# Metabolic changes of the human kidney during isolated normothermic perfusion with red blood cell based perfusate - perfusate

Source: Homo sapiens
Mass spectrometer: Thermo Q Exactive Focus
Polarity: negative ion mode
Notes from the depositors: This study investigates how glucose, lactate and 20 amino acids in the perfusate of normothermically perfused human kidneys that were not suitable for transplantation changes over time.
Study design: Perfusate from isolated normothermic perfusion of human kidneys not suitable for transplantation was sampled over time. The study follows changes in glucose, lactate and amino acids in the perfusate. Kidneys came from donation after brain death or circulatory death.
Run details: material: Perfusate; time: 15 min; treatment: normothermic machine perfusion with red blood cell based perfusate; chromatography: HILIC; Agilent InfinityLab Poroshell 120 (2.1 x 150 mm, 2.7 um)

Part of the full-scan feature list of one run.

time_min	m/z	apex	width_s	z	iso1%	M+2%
7.63	125.900	3.0e4	9	-	-	-
7.64	231.082	1.1e5	36	-	-	-
7.66	224.074	1.1e5	45	-	-	-
7.66	226.065	3.3e4	30	-	-	-
7.66	216.981	2.0e5	22	-	-	-
7.66	373.125	1.8e5	27	-	-	-
7.66	372.129	4.9e4	23	-	-	-
7.67	379.145	3.4e4	21	-	-	-
7.69	366.109	7.7e4	27	-	-	-
7.69	264.072	1.3e5	41	-	-	-
7.71	136.052	4.3e4	52	-	-	-
7.74	144.038	3.4e4	52	-	-	-
7.75	71.014	1.6e5	25	-	-	-
7.76	359.119	2.4e5	35	1	16	-
7.76	365.139	1.6e5	34	1	9	-
7.76	244.094	5.4e4	22	-	-	-
7.76	366.163	4.3e4	31	-	-	-
7.76	232.105	4.1e4	30	-	-	-
7.76	125.900	3.0e4	11	-	-	-
7.76	371.159	3.0e4	14	-	-	-
7.77	243.055	2.2e5	47	-	-	-
7.77	249.095	2.8e5	44	1	8	-
7.77	118.041	1.7e5	55	-	-	-
7.77	71.014	1.6e5	2	-	-	-
7.77	270.092	6.4e4	56	-	-	-
7.77	119.069	3.4e4	10	-	-	-
7.78	247.068	5.7e4	40	-	-	-
7.78	261.059	5.1e4	43	-	-	-
7.79	74.024	8.3e4	53	-	-	-
7.79	116.972	4.8e4	102	-	-	-
7.80	162.049	5.7e4	32	-	-	-
7.80	154.062	4.1e4	37	-	-	-
7.80	149.055	1.4e5	53	-	-	-
7.80	125.024	3.9e4	51	-	-	-
7.80	246.100	3.8e4	29	-	-	-
7.81	131.035	1.3e5	58	-	-	-
7.81	105.038	1.2e5	45	-	-	-
7.81	71.014	1.8e5	6	-	-	-
7.82	119.000	3.5e4	17	-	-	-
7.83	123.048	1.3e5	53	-	-	-
7.83	124.066	7.0e4	52	-	-	-
7.83	125.900	3.3e4	7	-	-	-
7.83	135.895	1.6e5	1	-	-	-
7.83	186.045	1.0e5	2	-	-	-
7.83	132.900	9.1e4	1	-	-	-
7.83	205.052	3.8e4	41	-	-	-
7.85	321.080	1.0e5	43	-	-	-
7.85	184.073	9.3e4	50	-	-	-
7.86	181.006	4.7e4	5	-	-	-
7.86	167.065	2.4e5	58	-	-	-
7.89	245.114	3.2e4	35	-	-	-
7.90	90.019	3.2e4	27	-	-	-
7.91	71.014	1.7e5	2	-	-	-
7.91	149.045	1.1e5	57	-	-	-
7.92	327.100	3.5e4	32	-	-	-
7.92	376.164	1.1e5	32	1	17	-
7.92	185.093	7.3e4	56	-	-	-
7.93	160.935	1.7e5	131	-	-	-
7.93	374.145	9.9e4	48	-	-	-
7.93	167.083	4.5e4	48	-	-	-
7.93	125.900	3.7e4	7	-	-	-
7.94	306.993	8.0e4	50	-	-	-
7.94	283.068	4.6e4	15	-	-	-
7.94	71.014	1.6e5	7	-	-	-
7.94	158.910	3.5e4	94	-	-	-
7.96	194.046	4.9e4	12	-	-	-
7.97	156.912	6.1e4	96	-	-	-
7.99	121.031	2.9e5	124	1	8	-
7.99	181.006	8.0e4	8	-	-	-
8.00	361.135	2.1e5	34	-	-	-
8.00	187.080	4.3e4	43	-	-	-
8.01	181.138	7.0e4	7	-	-	-
8.02	159.939	9.4e4	139	-	-	-
8.02	117.056	4.1e4	36	-	-	-
8.02	156.944	3.4e4	10	-	-	-
8.02	168.089	3.3e4	6	-	-	-
8.03	125.900	6.6e4	7	-	-	-
8.03	127.897	3.4e4	34	-	-	-
8.03	119.071	3.2e4	9	-	-	-
8.04	229.144	3.1e4	11	-	-	-
8.04	119.000	3.7e4	5	-	-	-
8.05	166.013	9.1e4	13	-	-	-
8.05	71.014	1.5e5	4	-	-	-
8.06	169.025	4.5e4	14	-	-	-
8.07	125.900	6.9e4	7	-	-	-
8.07	123.027	3.5e4	24	-	-	-
8.08	165.005	1.8e5	17	-	-	-
8.08	181.136	9.3e4	4	-	-	-
8.09	168.018	7.0e4	12	-	-	-
8.09	147.946	5.7e4	16	-	-	-
8.09	239.030	5.5e4	43	-	-	-
8.09	251.999	5.3e4	13	-	-	-
8.09	267.091	5.2e4	27	-	-	-
8.10	349.100	2.5e5	12	-	-	-
8.10	218.103	1.8e5	11	1	11	-
8.10	230.017	1.2e5	11	-	-	-
8.10	189.003	3.6e4	14	-	-	-
8.10	324.072	3.5e4	7	-	-	-
8.10	182.032	2.3e5	14	-	-	-
8.10	123.902	2.0e5	57	-	-	-
